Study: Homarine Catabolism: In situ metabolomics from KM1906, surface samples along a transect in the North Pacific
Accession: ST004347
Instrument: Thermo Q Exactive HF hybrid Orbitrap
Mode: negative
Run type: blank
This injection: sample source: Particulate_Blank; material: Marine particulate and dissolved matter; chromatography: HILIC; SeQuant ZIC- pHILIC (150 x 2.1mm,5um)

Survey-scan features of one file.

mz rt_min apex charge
64.000 14.39 1.3e5 -
326.848 14.41 1.2e5 -
115.039 14.42 1.6e5 -
89.023 14.42 9.1e4 -
175.936 14.44 2.6e5 -
80.916 14.44 1.1e5 -
348.903 14.47 2.6e5 -
196.928 14.47 1.6e5 -
330.892 14.47 1.6e5 -
254.919 14.47 1.2e5 -
78.918 14.48 1.0e5 -
249.970 14.48 6.9e4 -
87.008 14.50 7.2e4 -
194.931 14.51 3.1e5 -
135.944 14.51 2.3e5 -
252.921 14.51 1.2e5 -
171.067 14.51 9.3e4 -
95.975 14.51 5.6e4 -
76.997 14.58 8.1e4 -
146.024 14.58 6.4e4 -
180.958 14.58 5.7e4 -
158.016 14.59 6.2e4 -
164.939 14.62 5.7e4 -
123.973 14.62 3.7e4 -
121.051 14.64 9.8e4 -
136.979 14.64 8.2e4 -
112.998 14.64 5.2e4 -
108.019 14.64 5.1e4 -
74.024 14.64 4.5e4 -
142.962 14.65 5.8e4 -
155.946 14.65 5.1e4 -
114.019 14.65 4.9e4 -
97.040 14.65 3.5e4 -
128.967 14.68 8.4e4 -
96.008 14.70 5.6e4 -
232.925 14.71 1.5e5 -
157.997 14.71 5.6e4 -
151.039 14.71 5.0e4 -
112.985 14.73 5.9e4 -
133.051 14.74 6.9e4 -
95.024 14.74 6.4e4 -
122.034 14.74 6.4e4 -
162.067 14.74 5.3e4 -
172.007 14.76 5.3e4 -
222.930 14.76 5.2e4 -
215.082 14.77 4.5e4 -
145.051 14.79 1.4e5 -
337.907 14.79 8.9e4 -
188.954 14.79 7.2e4 -
180.958 14.79 6.2e4 -
138.066 14.79 5.5e4 -
121.040 14.79 3.7e4 -
131.035 14.80 1.2e5 -
174.954 14.80 1.0e5 -
130.040 14.80 1.0e5 -
122.035 14.80 9.4e4 -
118.040 14.80 8.9e4 -
168.948 14.80 3.7e4 -
174.974 14.82 4.9e4 -
65.997 14.82 4.7e4 -
147.067 14.82 3.4e4 -
159.067 14.83 8.8e4 -
157.997 14.83 6.1e4 -
61.037 14.83 5.9e4 -
71.013 14.83 5.1e4 -
249.971 14.85 5.3e4 -
211.912 14.87 1.8e5 -
212.235 14.87 1.6e5 -
114.019 14.87 5.8e4 -
220.945 14.87 4.3e4 -
135.035 14.87 4.2e4 -
350.861 14.87 4.0e4 -
134.986 14.87 3.4e4 -
61.018 14.88 1.2e5 -
164.939 14.88 5.8e4 -
311.169 14.88 5.5e4 -
219.175 14.88 5.4e4 -
63.961 14.88 5.0e4 -
116.949 14.91 7.7e4 -
210.972 14.93 6.7e4 -
61.036 14.93 5.5e4 -
157.000 14.93 4.5e4 -
236.870 14.96 9.9e4 -
160.892 14.96 5.3e4 -
237.871 14.97 1.7e5 -
162.893 14.97 7.3e4 -
173.977 14.97 5.8e4 -
61.017 14.99 2.4e5 -
240.871 15.00 2.8e5 -
136.051 15.00 1.4e5 -
242.873 15.00 1.3e5 -
203.936 15.00 4.6e4 -
238.870 15.02 1.7e5 -
163.062 15.02 1.1e5 -
118.040 15.02 5.3e4 -
186.078 15.02 5.1e4 -
196.910 15.02 4.3e4 -
166.054 15.03 1.5e5 -
121.051 15.03 1.1e5 -
293.176 15.03 4.3e4 -
239.871 15.05 1.2e5 -
111.055 15.05 9.0e4 -
107.024 15.05 8.5e4 -
94.029 15.05 6.5e4 -
156.894 15.05 6.3e4 -
159.893 15.05 5.5e4 -
72.992 15.05 5.2e4 -
227.202 15.05 4.0e4 -
88.987 15.06 1.1e5 -
154.968 15.06 4.1e4 -
80.011 15.08 7.1e4 -
124.021 15.08 4.5e4 -
234.872 15.09 1.5e5 -
325.185 15.09 5.4e4 -
68.013 15.11 2.3e5 -
65.013 15.11 1.9e5 -
122.035 15.11 1.3e5 -
65.997 15.11 1.3e5 -
171.067 15.11 1.2e5 -
110.035 15.11 8.6e4 -
137.035 15.11 6.4e4 -
215.083 15.11 6.3e4 -
318.848 15.11 5.5e4 -
230.967 15.12 6.0e4 -
172.007 15.12 5.1e4 -
103.039 15.12 4.1e4 -
155.946 15.15 4.9e4 -
114.935 15.18 6.5e4 -
192.951 15.20 8.1e4 -
350.861 15.20 6.2e4 -
157.000 15.20 5.8e4 -
71.013 15.20 5.0e4 -
61.027 15.21 7.1e4 -
170.027 15.21 5.1e4 -
124.024 15.21 4.2e4 -
222.930 15.23 7.7e4 -
115.003 15.23 7.1e4 -
174.974 15.24 7.9e4 -
337.907 15.24 7.7e4 -
93.018 15.24 6.1e4 -
195.947 15.24 5.6e4 -
188.954 15.26 5.6e4 -
63.961 15.26 4.9e4 -
249.970 15.27 7.3e4 -
212.017 15.29 8.9e4 -
227.029 15.31 1.0e5 -
90.009 15.31 9.0e4 -
136.979 15.31 7.1e4 -
214.934 15.31 7.0e4 -
144.056 15.31 6.5e4 -
115.039 15.32 1.5e5 -
112.998 15.32 9.8e4 -
61.036 15.32 8.9e4 -
210.972 15.32 6.8e4 -
258.922 15.32 5.9e4 -
131.035 15.34 2.1e5 -
121.051 15.34 2.1e5 -
130.040 15.34 1.9e5 -
133.051 15.34 1.9e5 -
146.072 15.34 9.0e4 -
96.008 15.34 7.5e4 -
121.040 15.34 7.1e4 -
177.078 15.34 6.0e4 -
151.039 15.34 5.6e4 -
61.001 15.35 2.2e5 -
212.132 15.35 9.8e4 -
157.997 15.35 7.1e4 -
110.035 15.37 7.1e4 -
212.240 15.37 7.0e4 -
61.001 15.38 1.8e5 -
93.020 15.40 4.9e4 -
80.011 15.41 7.8e4 -
125.035 15.41 7.3e4 -
99.019 15.43 5.6e4 -
84.008 15.44 9.9e4 -
112.985 15.44 6.5e4 -
158.016 15.44 6.2e4 -
206.163 15.44 5.1e4 -
148.112 15.46 9.8e4 -
220.945 15.46 4.6e4 -
124.051 15.50 1.3e5 -
162.067 15.50 1.2e5 -
146.024 15.50 7.0e4 -
90.009 15.53 8.3e4 -
142.962 15.53 8.1e4 -
212.241 15.53 7.4e4 -
74.024 15.53 6.9e4 -
148.051 15.55 2.9e5 -
92.024 15.55 2.7e5 -
120.056 15.55 2.4e5 -
105.045 15.55 2.0e5 -
171.067 15.55 1.8e5 -
130.040 15.55 1.8e5 -
157.051 15.55 1.7e5 -
118.040 15.55 1.7e5 -
159.067 15.55 1.7e5 -
138.066 15.55 1.5e5 -
111.055 15.55 1.4e5 -
147.067 15.55 1.2e5 -
177.078 15.55 1.1e5 -
